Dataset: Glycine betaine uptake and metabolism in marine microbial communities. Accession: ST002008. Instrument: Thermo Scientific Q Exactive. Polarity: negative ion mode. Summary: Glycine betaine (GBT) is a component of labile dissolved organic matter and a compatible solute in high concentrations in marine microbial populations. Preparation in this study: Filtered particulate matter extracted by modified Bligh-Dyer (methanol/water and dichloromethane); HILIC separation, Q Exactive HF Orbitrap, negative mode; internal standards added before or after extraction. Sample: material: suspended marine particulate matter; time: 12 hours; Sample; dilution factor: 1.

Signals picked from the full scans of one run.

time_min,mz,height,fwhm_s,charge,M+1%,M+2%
13.74,85.028,1.1e5,18,-,-,-
13.74,265.911,9.8e4,9,-,-,-
13.77,122.035,5.7e5,7,-,-,-
13.77,130.040,4.3e5,9,-,-,-
13.77,107.043,3.8e5,8,-,-,-
13.77,111.055,3.6e5,9,-,-,-
13.77,162.067,3.1e5,12,-,-,-
13.77,235.905,2.8e5,10,-,-,-
13.77,138.066,2.7e5,9,-,-,-
13.77,177.078,2.7e5,8,-,-,-
13.77,114.019,1.8e5,12,-,-,-
13.77,100.039,1.5e5,12,-,-,-
13.77,350.868,1.0e5,5,-,-,-
13.79,88.003,1.2e5,14,-,-,-
13.79,272.925,1.2e5,13,-,-,-
13.80,132.983,2.4e5,59,-,-,-
13.80,247.912,2.3e5,14,-,-,-
13.83,80.011,1.6e5,23,-,-,-
13.85,94.992,2.6e5,76,-,-,-
13.85,60.967,2.2e5,12,-,-,-
13.85,92.049,1.4e5,22,-,-,-
13.85,125.899,1.0e5,14,-,-,-
13.87,130.040,4.5e5,8,-,-,-
13.87,100.984,3.7e5,12,-,-,-
13.88,115.039,2.3e5,8,-,-,-
13.90,293.176,1.1e5,6,-,-,-
13.92,367.036,3.0e5,14,-,-,-
13.92,173.046,1.3e5,8,-,-,-
13.92,224.906,1.2e5,8,-,-,-
13.93,117.018,1.5e5,10,-,-,-
13.93,112.998,1.4e5,5,-,-,-
13.93,249.970,1.2e5,10,-,-,-
13.96,176.932,2.6e5,8,-,-,-
13.96,258.882,1.2e5,8,-,-,-
13.98,242.904,2.0e5,7,-,-,-
13.98,192.910,1.9e5,9,-,-,-
13.99,65.013,4.4e5,8,-,-,-
13.99,92.024,3.6e5,11,-,-,-
13.99,149.008,1.7e5,15,-,-,-
13.99,238.891,1.6e5,6,-,-,-
14.01,138.066,1.6e5,8,-,-,-
14.01,88.003,1.3e5,9,-,-,-
14.03,336.859,4.6e5,5,-,-,-
14.03,60.957,3.0e5,9,-,-,-
14.03,142.972,2.7e5,7,-,-,-
14.03,259.023,1.6e5,8,-,-,-
14.04,131.035,2.1e5,15,-,-,-
14.06,157.011,1.2e5,7,-,-,-
14.07,227.944,3.6e5,11,-,-,-
14.09,93.033,2.7e5,26,-,-,-
14.09,215.074,2.1e5,12,-,-,-
14.11,232.874,5.3e5,17,-,-,-
14.11,97.009,4.7e5,10,-,-,-
14.11,198.927,2.8e5,12,-,-,-
14.12,157.123,4.0e5,146,-,-,-
14.12,198.918,2.8e5,14,-,-,-
14.14,218.905,3.3e5,17,-,-,-
14.14,332.838,2.4e5,8,-,-,-
14.15,292.895,6.1e5,9,-,-,-
14.15,227.947,4.0e5,7,-,-,-
14.15,316.861,3.9e5,13,-,-,-
14.15,100.959,3.9e5,12,-,-,-
14.15,574.118,2.1e5,9,-,-,-
14.15,174.937,1.9e5,11,-,-,-
14.17,178.912,2.4e5,7,-,-,-
14.18,81.952,2.9e5,13,-,-,-
14.18,176.997,2.8e5,10,-,-,-
14.20,96.870,2.9e5,9,-,-,-
14.20,95.951,2.8e5,15,-,-,-
14.21,314.877,5.4e5,14,-,-,-
14.21,227.945,4.0e5,12,-,-,-
14.21,213.073,2.5e5,25,-,-,-
14.21,184.007,2.5e5,23,-,-,-
14.28,61.027,3.7e5,64,-,-,-
14.28,88.003,2.0e5,6,-,-,-
14.31,60.976,1.6e5,8,-,-,-
14.33,112.985,1.5e5,72,-,-,-
14.34,145.051,5.2e5,7,-,-,-
14.34,122.035,1.9e5,9,-,-,-
14.36,315.865,1.7e5,8,-,-,-
14.38,148.051,3.4e5,8,-,-,-
14.38,107.043,2.7e5,7,-,-,-
14.38,136.051,2.6e5,8,-,-,-
14.38,121.051,2.6e5,7,-,-,-
14.38,87.008,2.2e5,16,-,-,-
14.41,339.904,2.3e5,33,-,-,-
14.41,196.885,2.1e5,13,-,-,-
14.41,450.792,1.9e5,9,-,-,-
14.42,259.840,1.1e5,7,-,-,-
14.44,336.859,4.2e5,11,-,-,-
14.44,434.813,2.6e5,13,-,-,-
14.46,96.969,4.6e5,6,-,-,-
14.46,174.937,1.4e5,7,-,-,-
14.47,84.008,1.9e5,14,-,-,-
14.47,149.008,1.9e5,11,-,-,-
14.49,191.019,2.9e5,4,-,-,-
14.49,254.856,2.2e5,4,-,-,-
14.49,214.080,1.5e5,19,-,-,-
14.49,133.013,9.5e4,7,-,-,-
14.50,238.879,2.1e5,5,-,-,-
14.50,238.891,1.8e5,7,-,-,-
14.50,278.872,1.2e5,5,-,-,-
14.50,256.237,1.2e5,8,-,-,-
14.52,192.910,2.5e5,6,-,-,-
14.52,210.908,1.5e5,7,-,-,-
14.54,116.933,1.2e5,11,-,-,-
14.54,258.882,1.0e5,12,-,-,-
14.55,125.899,1.1e5,22,-,-,-
14.58,136.051,3.4e5,16,-,-,-
14.58,158.934,2.9e5,11,-,-,-
14.58,242.904,1.9e5,11,-,-,-
14.58,110.035,1.3e5,6,-,-,-
14.58,114.019,1.1e5,11,-,-,-
14.60,68.013,3.2e5,9,-,-,-
14.60,150.066,2.2e5,14,-,-,-
14.60,107.024,1.5e5,12,-,-,-
14.60,128.967,1.3e5,8,-,-,-
14.60,76.990,1.3e5,5,-,-,-
14.60,112.998,1.1e5,14,-,-,-
14.62,96.969,4.3e5,32,-,-,-
14.62,224.906,1.9e5,9,-,-,-
14.62,124.051,1.8e5,12,-,-,-
14.62,133.040,7.1e4,5,-,-,-
14.65,177.077,1.3e5,11,-,-,-
14.66,60.870,5.3e5,9,-,-,-
14.68,205.159,3.0e5,262,-,-,-
14.68,214.081,1.1e5,12,-,-,-
14.70,130.040,3.6e5,9,-,-,-
14.70,163.062,3.5e5,13,-,-,-
14.70,118.040,3.3e5,18,-,-,-
14.70,61.004,2.2e5,10,-,-,-
14.70,173.082,1.7e5,7,-,-,-
14.71,60.870,6.4e5,32,-,-,-
14.71,159.067,2.7e5,9,-,-,-
14.71,80.011,1.8e5,30,-,-,-
14.74,131.035,3.9e5,12,-,-,-
14.74,134.035,2.8e5,31,-,-,-
14.74,133.051,2.3e5,28,-,-,-
14.74,90.009,2.3e5,15,-,-,-
14.74,216.089,1.1e5,8,-,-,-
14.74,129.055,9.9e4,7,-,-,-
14.78,63.999,1.3e5,7,-,-,-
14.79,60.967,1.8e5,9,-,-,-
14.79,76.990,1.6e5,47,-,-,-
14.82,98.966,2.5e5,33,-,-,-
14.82,187.062,1.4e5,32,-,-,-
14.82,121.040,1.3e5,14,-,-,-
14.82,346.878,1.1e5,14,-,-,-
14.84,145.051,5.2e5,11,-,-,-
14.86,198.078,1.3e5,13,-,-,-
14.89,61.004,4.0e5,9,-,-,-
14.89,108.019,1.2e5,8,-,-,-
14.89,125.899,6.8e4,6,-,-,-
14.92,117.018,1.7e5,33,-,-,-
14.92,146.024,1.1e5,7,-,-,-
14.92,89.023,8.7e4,9,-,-,-
14.94,175.062,2.2e5,36,-,-,-
14.94,92.049,1.3e5,30,-,-,-
14.94,99.925,1.3e5,13,-,-,-
14.94,99.019,1.3e5,13,-,-,-
14.94,129.091,1.1e5,29,-,-,-
14.94,237.871,9.4e4,8,-,-,-
14.94,201.078,8.1e4,10,-,-,-
14.95,152.917,1.1e5,17,-,-,-
14.95,141.001,8.2e4,9,-,-,-
14.97,272.924,1.0e5,14,-,-,-
14.98,61.027,2.8e5,6,-,-,-
14.98,88.003,1.6e5,8,-,-,-
15.00,75.993,1.3e5,25,-,-,-
15.00,256.236,1.1e5,16,-,-,-
15.02,240.871,1.2e5,20,-,-,-
15.03,101.023,1.5e5,53,-,-,-
15.03,350.868,9.8e4,10,-,-,-
15.05,286.889,1.3e5,16,-,-,-
15.08,114.935,2.1e5,59,-,-,-
15.08,166.054,1.5e5,24,-,-,-
15.08,121.040,9.2e4,10,-,-,-
15.11,386.034,1.0e5,8,-,-,-
15.14,141.001,9.3e4,12,-,-,-
15.16,166.957,1.2e5,17,-,-,-
15.16,322.863,8.9e4,8,-,-,-
15.17,60.979,2.5e5,23,-,-,-
15.17,235.904,1.5e5,33,-,-,-
15.19,60.957,3.5e5,27,-,-,-
15.19,227.939,2.2e5,51,-,-,-
15.21,61.005,2.3e5,9,-,-,-
15.22,256.236,1.1e5,9,-,-,-
15.25,184.937,1.5e5,36,-,-,-
15.25,296.884,9.6e4,8,-,-,-
15.27,289.898,1.2e5,8,-,-,-
15.30,328.879,1.7e5,18,-,-,-
15.30,80.916,1.0e5,9,-,-,-
15.32,118.040,4.1e5,14,-,-,-
15.32,144.056,1.6e5,6,-,-,-
15.32,264.900,1.6e5,40,-,-,-
15.32,90.009,1.5e5,8,-,-,-
15.32,112.998,1.5e5,5,-,-,-
15.32,272.924,8.5e4,6,-,-,-
15.33,122.035,6.2e5,5,-,-,-
15.33,92.024,6.1e5,4,-,-,-
15.33,82.029,5.9e5,4,-,-,-
15.33,163.062,5.7e5,9,-,-,-
15.33,136.051,5.2e5,7,-,-,-
15.33,120.056,4.9e5,4,-,-,-
15.33,107.024,4.6e5,5,-,-,-
15.33,150.066,4.6e5,5,-,-,-
15.33,82.040,4.6e5,4,-,-,-
15.33,134.035,4.4e5,7,-,-,-
15.33,110.035,4.1e5,6,-,-,-
15.33,105.045,4.1e5,6,-,-,-
15.33,124.051,4.0e5,6,-,-,-
15.33,95.024,3.9e5,4,-,-,-
15.33,123.055,3.8e5,6,-,-,-
15.33,186.078,3.6e5,8,-,-,-
15.33,130.040,3.5e5,8,-,-,-
15.33,162.067,3.3e5,5,-,-,-
15.33,111.055,3.1e5,5,-,-,-
15.33,189.078,2.9e5,7,-,-,-
15.33,133.051,2.9e5,7,-,-,-
15.33,177.077,2.4e5,7,-,-,-
15.33,99.019,2.2e5,9,-,-,-
15.33,138.066,2.2e5,8,-,-,-
15.33,121.040,2.0e5,8,-,-,-
15.33,202.073,1.9e5,25,-,-,-
15.33,125.035,1.9e5,9,-,-,-
15.33,146.071,1.7e5,13,-,-,-
15.33,160.051,1.7e5,8,-,-,-
15.33,96.056,1.5e5,8,-,-,-
15.33,201.078,1.4e5,6,-,-,-
15.33,172.062,1.4e5,6,-,-,-
15.33,114.019,1.3e5,9,-,-,-
15.33,190.073,1.0e5,11,-,-,-
15.36,239.923,1.3e5,9,-,-,-
15.38,61.027,2.7e5,23,-,-,-
15.39,203.928,1.2e5,9,-,-,-
15.41,338.896,8.9e4,5,-,-,-
15.43,60.979,2.5e5,21,-,-,-
15.43,60.974,1.4e5,9,-,-,-
15.43,125.899,1.4e5,30,-,-,-
15.43,129.091,1.3e5,16,-,-,-
15.44,60.967,1.9e5,12,-,-,-
15.49,227.943,1.9e5,20,-,-,-
15.50,135.944,3.6e5,78,-,-,-
15.50,61.027,2.8e5,15,-,-,-
15.50,87.019,7.8e4,8,-,-,-
15.52,90.009,3.9e5,7,-,-,-
15.52,133.051,3.1e5,13,-,-,-
15.52,177.077,2.3e5,32,-,-,-
15.52,264.900,1.9e5,50,-,-,-
15.52,93.008,1.8e5,13,-,-,-
15.52,118.008,1.3e5,18,-,-,-
15.52,352.895,1.1e5,9,-,-,-
15.52,96.056,1.0e5,11,-,-,-
15.54,138.019,8.5e4,9,-,-,-
15.55,92.049,1.7e5,12,-,-,-
15.55,199.170,9.1e4,16,-,-,-
15.57,144.056,2.4e5,15,-,-,-
15.57,214.081,2.3e5,16,-,-,-
15.57,187.062,2.1e5,19,-,-,-
15.57,173.083,1.7e5,19,-,-,-
15.57,146.035,1.7e5,11,-,-,-
15.57,119.024,1.6e5,16,-,-,-
15.57,198.078,1.5e5,24,-,-,-
15.57,88.987,9.7e4,16,-,-,-
15.57,89.023,9.4e4,8,-,-,-
15.57,265.910,8.6e4,10,-,-,-
15.58,224.906,1.0e5,12,-,-,-
15.60,88.003,1.2e5,21,-,-,-
15.60,85.028,1.0e5,60,-,-,-
15.61,249.970,1.7e5,24,-,-,-
15.61,173.046,1.3e5,16,-,-,-
15.63,286.889,1.8e5,28,-,-,-
15.63,76.990,1.7e5,42,-,-,-
15.63,114.935,1.5e5,7,-,-,-
15.63,252.892,1.2e5,6,-,-,-
15.63,158.993,1.1e5,9,-,-,-
15.63,286.923,1.1e5,12,-,-,-
15.65,121.051,5.4e5,4,-,-,-
15.65,163.062,5.4e5,11,-,-,-
15.65,148.051,5.3e5,8,-,-,-
15.65,136.051,5.1e5,6,-,-,-
15.65,118.040,4.8e5,12,-,-,-
15.65,122.035,4.5e5,8,-,-,-
15.65,160.051,2.0e5,14,-,-,-
15.65,111.055,1.6e5,16,-,-,-
15.65,111.019,1.1e5,8,-,-,-
15.66,138.066,2.0e5,15,-,-,-
15.66,108.019,2.0e5,20,-,-,-
15.66,149.046,1.7e5,14,-,-,-
15.66,97.040,1.7e5,18,-,-,-
15.66,297.886,1.5e5,46,-,-,-
15.66,96.008,1.2e5,16,-,-,-
15.69,289.897,2.3e5,8,-,-,-
15.71,117.928,1.4e5,16,-,-,-
15.72,143.915,2.0e5,23,-,-,-
15.72,227.942,1.6e5,7,-,-,-
15.72,75.993,1.4e5,15,-,-,-
15.72,114.019,1.3e5,18,-,-,-
15.72,196.935,1.0e5,6,-,-,-
15.74,94.979,4.7e5,148,-,-,-
15.74,61.027,3.1e5,14,-,-,-
15.74,61.004,3.0e5,8,-,-,-
15.74,256.891,1.9e5,70,-,-,-
15.74,272.924,1.8e5,17,-,-,-
15.74,166.957,1.2e5,12,-,-,-
15.76,115.003,1.1e5,18,-,-,-
15.76,116.933,8.9e4,12,-,-,-
15.77,99.925,2.0e5,13,-,-,-
15.77,84.008,1.8e5,26,-,-,-
15.77,314.882,1.3e5,9,-,-,-
15.79,114.935,2.0e5,12,-,-,-
15.79,235.905,1.6e5,6,-,-,-
15.79,129.091,1.0e5,14,-,-,-
15.80,171.138,1.4e5,8,-,-,-
15.82,65.013,5.7e5,6,-,-,-
15.82,171.067,5.5e5,4,-,-,-
15.82,82.029,5.0e5,18,-,-,-
15.82,159.067,4.8e5,8,-,-,-
15.82,157.051,4.8e5,5,-,-,-
15.82,175.062,4.3e5,6,-,-,-
15.82,130.040,4.1e5,33,-,-,-
15.82,147.067,3.2e5,16,-,-,-
15.82,189.078,3.0e5,17,-,-,-
15.82,162.067,2.3e5,34,-,-,-
15.82,90.009,2.2e5,13,-,-,-
15.82,93.008,2.0e5,18,-,-,-
15.82,114.019,1.4e5,12,-,-,-
15.83,87.019,1.0e5,5,-,-,-
15.88,108.019,2.6e5,17,-,-,-
15.88,312.902,1.6e5,41,-,-,-
15.88,280.898,1.3e5,16,-,-,-
15.90,60.980,4.8e5,7,-,-,-
15.90,60.979,2.3e5,12,-,-,-
15.90,300.894,1.5e5,7,-,-,-
15.91,96.008,1.2e5,14,-,-,-
15.93,61.027,3.2e5,27,-,-,-
15.93,227.916,1.6e5,65,-,-,-
15.93,129.091,1.1e5,9,-,-,-
15.94,173.082,1.4e5,20,-,-,-
15.94,116.024,9.2e4,10,-,-,-
15.96,186.078,3.3e5,16,-,-,-
15.96,118.040,3.2e5,8,-,-,-
15.98,75.993,1.4e5,13,-,-,-
15.98,330.872,1.1e5,16,-,-,-
15.99,148.051,5.2e5,10,-,-,-
15.99,148.961,3.9e5,142,-,-,-
15.99,165.019,3.6e5,18,-,-,-
15.99,61.006,1.9e5,18,-,-,-
15.99,60.967,1.8e5,7,-,-,-
15.99,137.035,1.3e5,11,-,-,-
16.01,93.033,2.5e5,57,-,-,-
16.01,118.941,1.3e5,20,-,-,-
16.01,294.877,1.2e5,7,-,-,-
16.01,92.049,1.1e5,16,-,-,-
16.02,100.039,1.2e5,9,-,-,-
16.02,146.024,9.9e4,9,-,-,-
16.02,199.170,9.4e4,8,-,-,-
16.04,135.944,4.7e5,28,-,-,-
16.04,227.940,2.1e5,30,-,-,-
16.04,61.998,2.0e5,9,-,-,-
16.05,339.904,1.9e5,59,-,-,-
16.07,120.971,9.4e4,13,-,-,-
16.09,289.897,1.9e5,19,-,-,-
16.09,184.937,1.1e5,13,-,-,-
16.10,80.011,1.8e5,43,-,-,-
16.12,180.957,5.8e5,327,-,-,-
16.12,88.003,1.5e5,24,-,-,-
16.12,286.889,1.3e5,10,-,-,-
16.12,412.849,1.2e5,9,-,-,-
16.12,294.904,1.1e5,11,-,-,-
16.13,213.074,1.7e5,10,-,-,-
16.13,87.019,8.1e4,11,-,-,-
16.15,60.967,2.1e5,5,-,-,-
16.16,206.952,1.1e5,10,-,-,-
16.18,132.983,2.0e5,110,-,-,-
16.18,166.957,1.1e5,14,-,-,-
16.20,160.051,1.4e5,8,-,-,-
16.20,177.078,1.2e5,8,-,-,-
16.21,184.007,1.9e5,59,-,-,-
16.21,255.901,1.1e5,12,-,-,-
16.24,92.024,4.1e5,6,-,-,-
16.24,61.003,3.8e5,7,-,-,-
16.24,60.978,2.1e5,8,-,-,-
16.24,175.062,2.0e5,11,-,-,-
16.24,61.008,1.5e5,9,-,-,-
16.24,118.941,1.3e5,7,-,-,-
16.24,125.899,8.9e4,8,-,-,-
16.26,211.917,1.2e5,12,-,-,-
16.28,120.971,1.1e5,10,-,-,-
16.29,253.903,1.6e5,56,-,-,-
16.29,272.924,1.2e5,8,-,-,-
16.29,129.055,9.0e4,12,-,-,-
16.31,184.937,1.4e5,30,-,-,-
16.31,198.078,1.3e5,10,-,-,-
16.31,190.918,1.3e5,18,-,-,-
16.31,119.024,8.2e4,8,-,-,-
16.32,166.054,1.6e5,132,-,-,-
16.34,114.935,2.0e5,23,-,-,-
16.35,289.897,1.0e5,5,-,-,-
16.37,280.906,3.7e5,107,-,-,-
